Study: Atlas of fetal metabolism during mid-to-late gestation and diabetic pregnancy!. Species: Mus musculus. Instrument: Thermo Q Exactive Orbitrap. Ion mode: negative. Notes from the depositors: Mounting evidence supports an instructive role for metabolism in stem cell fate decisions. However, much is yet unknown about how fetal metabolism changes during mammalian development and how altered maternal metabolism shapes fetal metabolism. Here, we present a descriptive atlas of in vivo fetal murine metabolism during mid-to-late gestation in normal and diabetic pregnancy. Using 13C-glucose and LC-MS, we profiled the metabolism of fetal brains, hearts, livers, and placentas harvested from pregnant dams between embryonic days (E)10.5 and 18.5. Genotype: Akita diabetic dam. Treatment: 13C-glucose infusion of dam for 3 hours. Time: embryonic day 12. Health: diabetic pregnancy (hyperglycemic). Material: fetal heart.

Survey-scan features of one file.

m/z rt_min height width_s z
277.085 6.02 4.2e4 23 -
166.017 6.02 3.5e4 23 -
336.059 6.02 3.5e4 19 -
334.990 6.02 3.2e4 13 -
180.534 6.02 2.5e4 19 -
241.093 6.02 2.5e4 19 -
114.058 6.02 2.5e4 29 -
166.060 6.02 2.1e4 52 -
577.011 6.02 2.1e4 55 -
354.031 6.02 2.0e4 13 -
170.081 6.02 2.0e4 74 -
163.039 6.02 1.9e4 36 -
216.086 6.02 1.9e4 32 -
193.034 6.02 1.8e4 58 -
169.049 6.02 1.4e4 19 -
260.128 6.02 1.3e4 22 -
135.011 6.07 8.2e4 16 -
603.688 6.07 7.6e4 39 -
137.985 6.07 6.5e4 23 -
205.070 6.07 5.4e4 23 -
211.038 6.07 4.4e4 26 -
576.844 6.07 3.4e4 35 3
297.410 6.07 2.7e4 29 -
446.619 6.07 2.6e4 19 -
294.087 6.07 2.2e4 23 -
160.023 6.07 2.1e4 49 -
244.118 6.07 1.9e4 55 -
283.067 6.07 1.4e4 19 -
226.953 6.07 1.2e4 42 -
341.170 6.13 1.7e5 16 1
159.065 6.13 7.9e4 36 -
363.153 6.13 6.0e4 16 -
203.091 6.13 5.5e4 23 -
243.027 6.13 3.8e4 23 -
339.191 6.13 3.4e4 16 -
159.076 6.13 2.9e4 23 -
413.779 6.13 2.6e4 22 -
252.065 6.13 2.5e4 19 -
622.592 6.13 2.4e4 39 -
155.992 6.13 2.3e4 39 -
